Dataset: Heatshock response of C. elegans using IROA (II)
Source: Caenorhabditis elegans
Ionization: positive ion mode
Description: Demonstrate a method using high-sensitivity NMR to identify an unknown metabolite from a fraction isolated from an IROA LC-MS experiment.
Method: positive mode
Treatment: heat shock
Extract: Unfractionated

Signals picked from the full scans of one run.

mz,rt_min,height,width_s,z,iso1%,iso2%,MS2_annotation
124.0615,1.99,1.8e7,4,1,10,8,
128.0715,1.99,1.8e7,6,-,-,-,
124.0589,1.99,1.6e7,4,1,11,9,
130.0818,1.99,1.6e7,6,-,-,-,
100.0757,2.04,1.3e7,61,-,-,-,
172.1332,2.06,9.5e6,4,-,-,-,C9H18NO2+
130.0500,2.10,9.8e7,4,-,-,-,
135.0667,2.10,5.3e7,4,-,-,-,
134.0634,2.10,3.3e7,4,-,-,-,
131.0533,2.10,2.1e7,4,-,-,-,
133.0600,2.10,1.4e7,6,-,-,-,
152.0319,2.10,9.3e6,4,1,18,5,
84.0808,2.14,4.4e7,10,-,-,-,
174.0524,2.15,3.4e7,5,-,-,-,
129.0523,2.15,2.9e7,6,1,4,-,
169.0357,2.15,2.9e7,5,-,-,-,Uric acid; C5H4N4O3 [M+H]+
107.0703,2.15,1.9e7,6,1,4,-,
124.0969,2.15,1.0e7,6,1,4,-,
173.0491,2.15,1.0e7,5,-,-,-,
84.0808,2.23,4.2e7,3,-,-,-,
137.0459,2.30,2.7e7,4,-,-,-,
142.0626,2.30,2.3e7,4,-,-,-,
290.1346,2.30,1.4e7,9,-,-,-,
181.1084,2.36,3.4e7,5,1,10,5,
100.0757,2.45,1.4e7,67,-,-,-,
233.1132,2.53,1.2e7,7,-,-,-,
349.0796,2.54,1.4e7,6,-,-,-,
360.1165,2.54,9.6e6,4,1,11,-,
359.1131,2.54,9.0e6,4,-,-,-,
129.0755,2.56,1.3e7,7,1,13,-,
123.0553,2.56,1.2e7,7,1,12,5,
84.0808,2.58,4.6e7,20,-,-,-,
172.0925,2.58,1.7e7,4,-,-,-,
101.0234,2.58,1.6e7,4,-,-,-,
105.0368,2.58,1.1e7,3,-,-,-,
166.0724,2.60,1.4e7,4,-,-,-,
139.0503,2.62,6.4e7,4,1,7,-,C6H7N2O2+
121.0397,2.62,3.3e7,4,1,7,7,
171.1492,2.67,8.7e7,4,1,10,-,C9H19N2O+
262.1285,2.67,3.3e7,7,-,-,-,
